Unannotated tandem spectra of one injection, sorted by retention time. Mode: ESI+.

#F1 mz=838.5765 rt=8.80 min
strong (>30%): 184.0738
medium (5-30%): 186.0774 226.9525 313.2786 577.5163 578.5275 836.5586 838.5770
weak (<5%): 185.0784 575.5134

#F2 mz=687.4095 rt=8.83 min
strong (>30%): 687.4068
medium (5-30%): 184.0727 341.2991 525.3539 526.3674 543.4019 544.4068 545.4260 641.3768 685.4221

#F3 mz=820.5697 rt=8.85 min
strong (>30%): 184.0735
medium (5-30%): 185.0789 820.5702
weak (<5%): 817.4485

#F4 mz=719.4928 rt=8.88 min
strong (>30%): 719.4924
medium (5-30%): 184.0726
weak (<5%): 185.0780 575.5013 577.5161 716.4623 716.9566 717.4581

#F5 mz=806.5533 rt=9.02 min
strong (>30%): 184.0732
medium (5-30%): 146.9819 185.0768 603.5382 625.5173 626.5148 749.5121 806.5460
weak (<5%): 86.0959 750.5161

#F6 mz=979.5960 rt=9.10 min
strong (>30%): 979.5963
weak (<5%): 184.0731 304.2619 306.2813 307.2856 575.5038 576.5026 683.3600 699.3623 977.5757

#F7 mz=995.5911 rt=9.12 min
strong (>30%): 907.5032 908.5054 977.5811 995.5890
medium (5-30%): 742.3796 826.4645 909.5082 978.5856 979.5926 993.5850

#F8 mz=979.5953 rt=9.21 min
strong (>30%): 977.5806 979.5961
medium (5-30%): 306.2773 575.5059 576.5119
weak (<5%): 184.0718 282.2797 307.2825 683.3524 684.3641

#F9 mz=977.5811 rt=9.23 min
strong (>30%): 977.5796
medium (5-30%): 306.2804 575.5022
weak (<5%): 184.0734 304.2669 305.2707 308.2985 576.5156 577.5304 697.3425

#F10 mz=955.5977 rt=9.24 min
strong (>30%): 277.2159 337.2737 351.2532 613.4828 614.4866
medium (5-30%): 179.1431 184.0745 282.2778 338.2772 352.2579

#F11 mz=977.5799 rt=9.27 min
strong (>30%): 306.2802 977.5794
medium (5-30%): 282.2776 304.2634 307.2839 308.2988 575.5048 576.5103 597.4973 783.5755

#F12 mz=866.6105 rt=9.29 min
strong (>30%): 184.0738
medium (5-30%): 185.0800 603.5375 604.5356 605.5504 866.6100
weak (<5%): 146.9823 207.9974 808.5859 809.5828

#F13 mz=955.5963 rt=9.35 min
strong (>30%): 277.2177 337.2763 351.2537 613.4824 614.4938
medium (5-30%): 282.2791 283.2851 352.2551 615.4901 955.5977

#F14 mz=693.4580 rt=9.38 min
strong (>30%): 531.4029 532.4068
medium (5-30%): 85.0292 127.0413 184.0739 405.3740 429.3760 513.3951 533.4110
weak (<5%): 691.4936

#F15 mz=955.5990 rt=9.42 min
strong (>30%): 955.5988
medium (5-30%): 184.0743 277.2154 282.2826 613.4845
weak (<5%): 306.2770 337.2729 351.2520 615.4890 659.3593

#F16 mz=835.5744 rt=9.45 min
strong (>30%): 184.0736 835.5754
medium (5-30%): 185.0755 575.5035 577.5175 818.5834 832.5120 833.5336
weak (<5%): 86.0974 578.5236

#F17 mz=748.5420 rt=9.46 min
strong (>30%): 184.0735 573.4877
medium (5-30%): 220.1709 313.2730 574.4882 730.5356
weak (<5%): 185.0781 507.4008 575.4893 589.4828

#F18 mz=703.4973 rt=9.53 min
strong (>30%): 703.4962
weak (<5%): 184.0723 193.0867 193.1160 603.5299 701.3618

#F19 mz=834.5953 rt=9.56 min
strong (>30%): 184.0735 236.2376 492.4768
medium (5-30%): 254.2486 264.2694 474.4684 493.4810 577.5187 816.5762 831.5224

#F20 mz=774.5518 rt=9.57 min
strong (>30%): 184.0736
medium (5-30%): 185.0763 313.2733 597.4896 599.5035 600.5073 756.5525
weak (<5%): 195.0018 598.4911 615.4957

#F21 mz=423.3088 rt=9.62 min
strong (>30%): 423.3070
medium (5-30%): 145.0854 221.1166 313.2733 321.1450 337.1951 421.2358
weak (<5%): 146.9827 209.0800 314.2790

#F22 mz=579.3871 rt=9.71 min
strong (>30%): 449.2521 577.4068
medium (5-30%): 209.0780 265.1394 281.1003 293.1736 321.2025 333.1679 450.2556 579.3897

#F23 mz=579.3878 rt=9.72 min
strong (>30%): 449.2517 450.2554 577.4059
medium (5-30%): 207.1003 243.1607 265.1416 333.1663 361.1988 451.2613 505.3102

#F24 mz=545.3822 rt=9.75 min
strong (>30%): 545.3808
weak (<5%): 95.0834 137.0606 207.1005 226.9527 263.1280 298.3433 485.3933 494.0040 543.4383

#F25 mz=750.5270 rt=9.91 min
strong (>30%): 575.5034 576.5081
medium (5-30%): 109.1021 180.1369 184.0723 239.2370 313.2742 467.3734 468.3737 577.5153

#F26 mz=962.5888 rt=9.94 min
strong (>30%): 962.5888
medium (5-30%): 681.3457 683.3594
weak (<5%): 682.3452 684.3668 799.5380

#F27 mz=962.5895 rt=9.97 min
strong (>30%): 962.5884
medium (5-30%): 681.3447 683.3635 736.5311
weak (<5%): 519.3004 682.3429 684.3713 737.5369 799.5333 800.5365

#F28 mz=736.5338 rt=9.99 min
strong (>30%): 736.5331
weak (<5%): 183.1403 184.0738 282.2800 482.3115 554.5159 555.5185 575.4988 592.5025 593.5049

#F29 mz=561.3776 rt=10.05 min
strong (>30%): 561.3766
medium (5-30%): 207.0983 333.1687 355.2866 451.3433 473.3256 559.4099 559.5225
weak (<5%): 208.1040 474.3265

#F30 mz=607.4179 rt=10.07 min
strong (>30%): 209.0790 265.1412 281.0997 293.1725 365.1939 477.2795 607.4164
medium (5-30%): 271.1924 294.1783 478.2857

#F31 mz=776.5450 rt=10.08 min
strong (>30%): 184.0731 601.5187
medium (5-30%): 185.0782 602.5217 617.5109 773.5490
weak (<5%): 125.0012 352.1550 603.5260 618.5106

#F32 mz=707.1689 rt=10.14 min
strong (>30%): 707.1680
medium (5-30%): 357.0665
weak (<5%): 184.0744 225.0423 286.0076 355.0716 356.0755 358.0676 571.4698 705.4899

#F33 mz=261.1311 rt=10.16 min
strong (>30%): 261.1316
medium (5-30%): 259.1158
weak (<5%): 134.1003 164.1155

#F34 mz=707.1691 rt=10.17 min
strong (>30%): 707.1696
medium (5-30%): 184.0744 293.1352 358.0712 704.4867 705.4809 705.5313
weak (<5%): 357.0732 571.4700 703.5343

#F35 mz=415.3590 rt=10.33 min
strong (>30%): 151.0753 177.0908
medium (5-30%): 152.0790 165.0893 191.1064 205.1208 219.1364
weak (<5%): 123.0404 163.0754 178.0953

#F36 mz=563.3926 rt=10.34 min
strong (>30%): 563.3913
medium (5-30%): 95.0851 181.0830 267.2692 285.1729 307.1530 383.3142 475.3391 560.5238 561.3954

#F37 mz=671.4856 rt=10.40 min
strong (>30%): 184.0732 418.2712 431.2753 542.3932 583.3989 584.4011 653.4737 671.4850
medium (5-30%): 487.3403 541.3558

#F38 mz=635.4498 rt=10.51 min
strong (>30%): 505.3141 506.3171
medium (5-30%): 207.0997 209.0774 299.2230 321.2026 333.1660 417.2627 533.3444 635.4485

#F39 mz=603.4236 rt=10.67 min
strong (>30%): 601.5251 603.4229
medium (5-30%): 221.1156 319.2279 347.1866 383.3196 515.3718
weak (<5%): 493.3933 516.3763 557.5018

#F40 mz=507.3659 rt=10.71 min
strong (>30%): 507.3636
medium (5-30%): 181.0860 209.0773 243.1597 265.1420 355.2832 369.3009 397.3320 419.3099 505.3214

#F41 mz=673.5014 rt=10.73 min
strong (>30%): 184.0736 543.3666 585.4124 586.4134 673.5010
medium (5-30%): 420.2829 433.2913 507.3626 544.4077 655.4886

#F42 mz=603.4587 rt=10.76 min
strong (>30%): 601.5243 603.4588
medium (5-30%): 173.0803 291.1913 319.2244 375.2515
weak (<5%): 285.2472 320.2299 347.2186 601.4061

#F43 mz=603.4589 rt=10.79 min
strong (>30%): 601.5271 603.4590
medium (5-30%): 97.1013 291.1918 319.2198 347.2179 601.4081
weak (<5%): 123.0406 382.3006 600.4999

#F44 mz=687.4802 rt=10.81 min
strong (>30%): 561.3746 641.4359 685.4349 687.4828
medium (5-30%): 333.2042 355.2852 547.4747 559.3951 601.4111 642.4413

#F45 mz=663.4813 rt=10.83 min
strong (>30%): 237.1095 309.1317 349.2341 421.2521 533.3443 561.3748 663.4807
medium (5-30%): 293.1718 327.2554 534.3539

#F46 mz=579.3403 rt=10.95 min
strong (>30%): 80.9484 521.3823 522.3827
medium (5-30%): 82.9452 282.2797 310.3120 576.4020 576.4933 577.3989 579.3486

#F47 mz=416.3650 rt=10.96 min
strong (>30%): 151.0757
medium (5-30%): 137.0589 150.0690 152.0809 191.1080 416.3640
weak (<5%): 163.0780 164.0824 177.0884 192.1093

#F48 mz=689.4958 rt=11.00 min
strong (>30%): 601.4080 602.4108 615.4265 689.4968
medium (5-30%): 209.0786 560.4059 561.3803 616.4263 671.4841 686.4402

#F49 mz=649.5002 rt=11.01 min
strong (>30%): 519.3666 646.4712 647.4822
medium (5-30%): 319.2244 321.2383 355.2859 507.4021 520.3717 559.4302 649.4945

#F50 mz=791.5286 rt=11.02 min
strong (>30%): 791.5284
medium (5-30%): 184.0739 511.2878 535.2864 615.5006 789.5455
weak (<5%): 123.0421 512.2894 536.2925 649.5192

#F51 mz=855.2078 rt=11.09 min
strong (>30%): 855.2092
medium (5-30%): 299.0584 343.0233 355.0703 356.0723 357.0660 359.0299 360.0323 371.1002 431.0859

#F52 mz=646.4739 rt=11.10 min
strong (>30%): 319.2243 557.4178 646.4729
medium (5-30%): 263.1625 291.1947 320.2273 327.2544 417.2625 445.2924 558.4227

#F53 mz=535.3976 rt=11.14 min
strong (>30%): 282.2802 535.3994
medium (5-30%): 271.1926 281.2957 283.2850 299.3037 425.3629
weak (<5%): 262.2522 293.1764 426.3678

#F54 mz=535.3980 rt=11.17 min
strong (>30%): 282.2794 535.3962
medium (5-30%): 257.1749 271.1927 279.1585 281.2955 283.2835 299.3049 425.3655 439.3758

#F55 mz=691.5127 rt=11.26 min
strong (>30%): 561.3740 562.3788 589.4069 603.4260 691.5087
medium (5-30%): 321.2056 355.2837 377.2660 449.2904 673.5013

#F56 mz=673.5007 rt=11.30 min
strong (>30%): 671.4861 673.5009
medium (5-30%): 293.2104 317.2068 319.2260 419.2760 585.4479
weak (<5%): 557.4148 583.4308 586.4531

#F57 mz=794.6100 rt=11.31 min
strong (>30%): 794.6110
weak (<5%): 95.0856 123.0439 184.0723 239.0906 325.1660 737.4709

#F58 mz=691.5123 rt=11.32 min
strong (>30%): 209.0791 281.1001 449.2887 561.3753 562.3795 617.4388 691.5112
medium (5-30%): 293.1728 377.2662 673.5009

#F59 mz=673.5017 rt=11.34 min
strong (>30%): 671.4836 673.5002
medium (5-30%): 123.0418 273.1902 293.2086 319.2262 321.2428 585.4528 671.5831
weak (<5%): 549.4145

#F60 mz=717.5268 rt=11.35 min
strong (>30%): 549.4139 550.4147 573.4891 587.3901 629.4406 717.5259
medium (5-30%): 293.1746 643.4623 699.5239 715.5096

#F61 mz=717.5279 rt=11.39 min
strong (>30%): 549.4141 550.4160 573.4864 587.3909 615.4230 717.5262
medium (5-30%): 588.4304 616.4310 629.4385 715.5130

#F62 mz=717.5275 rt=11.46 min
strong (>30%): 477.3161 588.4357 629.4390 630.4471 717.5284
medium (5-30%): 209.0774 281.0990 405.2983 589.4133 699.5142

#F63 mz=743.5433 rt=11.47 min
strong (>30%): 575.4298 576.4315 599.5048 613.4055 614.4076 655.4552 656.4590 725.5325 743.5422
medium (5-30%): 600.5115

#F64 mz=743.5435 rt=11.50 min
strong (>30%): 575.4255 599.5045 614.4514 655.4521 656.4599 743.5406
medium (5-30%): 431.3170 503.3363 613.4113 615.4442

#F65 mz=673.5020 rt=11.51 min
strong (>30%): 673.5020
medium (5-30%): 291.1936 293.2082 319.2256 321.2405 355.2835 445.2933 585.4466 587.4656
weak (<5%): 557.4230

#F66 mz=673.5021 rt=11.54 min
strong (>30%): 673.5021
medium (5-30%): 291.1942 319.2260 585.4495
weak (<5%): 263.1614 355.2863 383.3149 417.2636 445.2908 586.4520

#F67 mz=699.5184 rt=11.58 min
strong (>30%): 699.5187
medium (5-30%): 291.1931 293.2087 317.2085 319.2236 561.4545 611.4622
weak (<5%): 417.2626 583.4285 613.4743

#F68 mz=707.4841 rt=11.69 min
strong (>30%): 639.4952 640.5041
medium (5-30%): 169.0423 255.1217 327.1861 351.1733 641.5001 705.5195 707.4913
weak (<5%): 704.5480

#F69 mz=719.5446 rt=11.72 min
strong (>30%): 477.3170 617.4378 631.4545 719.5438
medium (5-30%): 209.0784 237.1117 321.2039 405.2991 589.4205 701.5314

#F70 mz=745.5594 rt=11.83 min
strong (>30%): 209.0791 490.3260 643.4545 745.5590
medium (5-30%): 281.1010 431.3175 503.3303 577.4489 615.4249 727.5472

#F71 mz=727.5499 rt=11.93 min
strong (>30%): 685.4350 686.4391 727.5483
medium (5-30%): 319.2231 445.2928 639.4932 687.4417 725.5334
weak (<5%): 446.2979 724.5198

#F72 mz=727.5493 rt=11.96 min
strong (>30%): 685.4365 686.4396
medium (5-30%): 687.4425
weak (<5%): 608.3989 688.4509 703.4490 727.5481

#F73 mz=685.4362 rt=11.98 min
strong (>30%): 685.4364

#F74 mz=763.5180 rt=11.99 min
strong (>30%): 101.0718
medium (5-30%): 102.0735 623.5035 624.5118
weak (<5%): 102.1274 123.1204 664.4541 760.3699

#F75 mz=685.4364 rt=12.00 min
strong (>30%): 685.4360
weak (<5%): 603.4572

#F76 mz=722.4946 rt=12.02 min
strong (>30%): 685.4366
medium (5-30%): 495.2659 551.3289 607.3904 608.3961 686.4390
weak (<5%): 663.4573 664.4521 687.4473 719.5507

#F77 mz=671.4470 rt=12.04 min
strong (>30%): 603.4614 604.4622
medium (5-30%): 207.0997 223.0906 293.2065 299.2221 383.3140 419.2768 669.3420 669.4186

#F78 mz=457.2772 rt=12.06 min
strong (>30%): 457.2777
medium (5-30%): 455.2893
weak (<5%): 123.0416 179.0699 193.0833 207.1047 313.1642 455.2415 455.3281

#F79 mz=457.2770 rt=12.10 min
strong (>30%): 457.2770
medium (5-30%): 123.0398 181.0839 209.0805
weak (<5%): 163.0751 198.0771 265.1389 325.1561 455.2270 455.3291

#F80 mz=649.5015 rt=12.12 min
strong (>30%): 649.5020
medium (5-30%): 155.0685 299.2233 393.2539 421.2920 495.4395 496.4515 517.4258 647.4500 647.4827

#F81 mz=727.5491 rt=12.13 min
strong (>30%): 685.4365 727.5493
medium (5-30%): 317.2080 319.2231 445.2975 641.5047 686.4386
weak (<5%): 321.2410 639.4907 687.4476

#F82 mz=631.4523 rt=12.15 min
strong (>30%): 563.4659 564.4660
medium (5-30%): 90.9814 137.0613 209.0778 285.2477 327.2491 622.0400 629.3106 629.4727

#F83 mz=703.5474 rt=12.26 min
strong (>30%): 701.5345 703.5459
medium (5-30%): 321.2420 475.3376
weak (<5%): 293.2092 319.2258 322.2446 587.4612 615.5016 701.3546

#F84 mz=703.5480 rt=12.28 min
strong (>30%): 703.5468
medium (5-30%): 293.2126 321.2417 383.3185 701.5306
weak (<5%): 322.2397 447.3049 587.4725 588.4631 615.4999

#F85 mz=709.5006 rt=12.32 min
strong (>30%): 641.5101 642.5136
medium (5-30%): 643.5176 706.5591 707.5627
weak (<5%): 123.0458 705.5530 707.1699 707.3588 707.4855

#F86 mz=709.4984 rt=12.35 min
strong (>30%): 641.5163 642.5159 706.5650
medium (5-30%): 311.1478 643.4982 705.5577 707.1768 707.3673 707.4863 707.5676

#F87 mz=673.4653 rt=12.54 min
strong (>30%): 605.4735 606.4797
medium (5-30%): 355.2883 377.2660 405.2938 439.3835 517.4183 603.4982 607.4861 671.3960

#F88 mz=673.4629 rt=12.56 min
strong (>30%): 605.4769 606.4803
medium (5-30%): 264.2702 327.2527 411.3489 433.3260 467.4093 603.4943 604.5013 607.4810

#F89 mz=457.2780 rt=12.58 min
strong (>30%): 457.2771
weak (<5%): 101.0683 123.0401 139.0686 181.0806 197.0789 209.0768 237.1122 455.2330 455.3388

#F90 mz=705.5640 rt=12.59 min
strong (>30%): 703.5478 705.5621
medium (5-30%): 323.2551 383.3156 427.3438 617.5063
weak (<5%): 293.2112 449.3240 450.3323 618.5143

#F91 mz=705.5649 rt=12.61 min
strong (>30%): 703.5460 705.5649
medium (5-30%): 137.0534 265.1838 411.3448 447.3071 449.3229 702.5414 703.4022
weak (<5%): 615.4888

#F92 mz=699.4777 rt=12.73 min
strong (>30%): 631.4911 632.4963
medium (5-30%): 123.0455 349.2352 521.4528 522.4669 543.4414 633.4937 697.3603 697.4123

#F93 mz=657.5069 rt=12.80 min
strong (>30%): 657.5070
medium (5-30%): 123.0416 181.0828 355.2868 547.4758 655.5991
weak (<5%): 223.0926 237.1115 407.3152 569.4554

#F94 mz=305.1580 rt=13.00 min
strong (>30%): 305.1578
medium (5-30%): 303.1403

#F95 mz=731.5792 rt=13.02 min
strong (>30%): 731.5798
medium (5-30%): 321.2394 729.5698
weak (<5%): 223.0977 255.1260 322.2462 475.3340 587.4630 616.4966 729.3911

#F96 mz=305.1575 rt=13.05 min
strong (>30%): 305.1573
medium (5-30%): 303.1406
weak (<5%): 167.9949 212.2346 249.1119 249.1447

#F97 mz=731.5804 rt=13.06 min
strong (>30%): 731.5776
medium (5-30%): 321.2412 475.3376 615.5038 729.5623
weak (<5%): 123.0402 293.2095 411.3450 616.5070 643.5389

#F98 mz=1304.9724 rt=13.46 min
strong (>30%): 701.9611 703.9576
medium (5-30%): 683.9490 685.9486 702.9645 704.9579 711.9579 713.9544 1304.9677
weak (<5%): 622.0355

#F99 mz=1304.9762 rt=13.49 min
strong (>30%): 701.9624 703.9598
medium (5-30%): 683.9518 685.9503 702.9688 704.9707 711.9541 713.9663 1304.9713
weak (<5%): 684.9687

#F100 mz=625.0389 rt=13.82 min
strong (>30%): 622.0287
medium (5-30%): 540.0061 623.0319
weak (<5%): 393.9709 413.9766 455.9876 475.9937 477.9893 541.0095 558.0169

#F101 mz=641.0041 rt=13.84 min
strong (>30%): 602.0245
medium (5-30%): 603.0370

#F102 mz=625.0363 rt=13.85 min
strong (>30%): 622.0287
medium (5-30%): 540.0061 623.0319
weak (<5%): 393.9724 413.9786 415.9731 455.9879 475.9933 477.9895 558.0168

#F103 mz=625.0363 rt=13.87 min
strong (>30%): 622.0289
medium (5-30%): 540.0062 623.0323
weak (<5%): 393.9712 413.9778 415.9720 455.9879 475.9942 477.9895 558.0172

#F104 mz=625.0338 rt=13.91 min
strong (>30%): 622.0290
medium (5-30%): 540.0065 623.0318
weak (<5%): 393.9710 413.9771 455.9872 475.9941 477.9893 541.0092 558.0181

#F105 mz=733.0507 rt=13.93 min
strong (>30%): 622.0261 644.0079
medium (5-30%): 115.0363 131.0034 377.0154 623.0352 645.0125

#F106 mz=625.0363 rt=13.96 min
strong (>30%): 622.0288
medium (5-30%): 540.0065 623.0314
weak (<5%): 393.9707 413.9775 455.9871 475.9943 477.9901 541.0082 558.0165

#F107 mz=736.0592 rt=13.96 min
strong (>30%): 622.0259 644.0090
medium (5-30%): 115.0371 131.0019 149.0110 377.0174 602.0280 645.0122
weak (<5%): 498.0018

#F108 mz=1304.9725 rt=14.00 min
strong (>30%): 701.9591 703.9633
medium (5-30%): 683.9531 685.9445 702.9528 704.9565 711.9579 712.9490 713.9504 1304.9756

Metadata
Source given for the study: food metagenome
Mass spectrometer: maXis
Preparation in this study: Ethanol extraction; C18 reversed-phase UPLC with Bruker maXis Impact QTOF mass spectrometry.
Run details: material: food; method: C18 RP-UPLC, Bruker maXis Impact QTOF; extract: ethanol
Project: ONR - Human Diet - QTOF
Keywords: food
MassIVE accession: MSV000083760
